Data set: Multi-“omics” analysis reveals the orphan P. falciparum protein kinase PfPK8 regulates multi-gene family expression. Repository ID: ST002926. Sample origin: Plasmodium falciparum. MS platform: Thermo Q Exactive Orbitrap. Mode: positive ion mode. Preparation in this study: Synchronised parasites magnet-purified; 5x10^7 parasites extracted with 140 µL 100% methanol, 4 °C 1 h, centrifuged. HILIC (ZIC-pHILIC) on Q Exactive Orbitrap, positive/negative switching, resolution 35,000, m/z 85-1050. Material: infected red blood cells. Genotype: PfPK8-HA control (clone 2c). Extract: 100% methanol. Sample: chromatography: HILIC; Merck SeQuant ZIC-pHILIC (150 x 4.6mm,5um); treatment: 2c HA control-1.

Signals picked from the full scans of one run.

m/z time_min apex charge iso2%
148.045 14.39 2.0e6 1 -
316.150 14.39 1.7e6 1 -
148.051 14.41 3.1e6 1 -
148.060 14.44 2.0e8 1 1
130.050 14.44 2.1e7 1 -
102.055 14.44 4.2e6 1 -
170.042 14.49 2.8e6 1 -
425.044 14.50 2.0e6 1 7
306.130 14.50 1.7e6 1 -
132.077 14.52 2.4e7 1 -
249.108 14.52 1.1e7 1 2
295.114 14.52 2.6e6 1 -
375.223 14.57 2.2e6 1 -
302.135 14.58 2.6e6 1 -
90.055 14.63 4.9e6 1 -
203.053 14.63 2.9e6 1 -
270.118 14.65 1.9e6 1 -
230.096 14.68 1.8e6 - -
156.077 14.70 3.8e7 1 -
134.045 14.70 2.2e7 1 -
180.087 14.70 3.1e6 1 -
306.058 14.70 1.8e6 - -
215.618 14.73 2.4e6 2 -
262.051 14.74 1.8e6 - -
184.005 14.76 2.0e6 - -
184.143 14.80 1.9e6 - -
453.845 14.80 1.5e6 - -
184.073 14.84 1.3e9 1 1
185.070 14.84 3.0e6 - -
124.999 14.84 2.7e6 - -
508.109 14.84 2.5e6 1 -
98.984 14.84 1.9e6 - -
367.139 14.85 1.3e8 1 2
428.179 14.85 1.5e7 1 -
245.113 14.85 1.2e7 - -
550.205 14.85 4.1e6 1 -
300.084 14.85 1.8e6 - -
325.043 14.88 4.1e6 1 -
184.134 14.88 1.4e6 - -
147.059 14.91 2.3e6 1 -
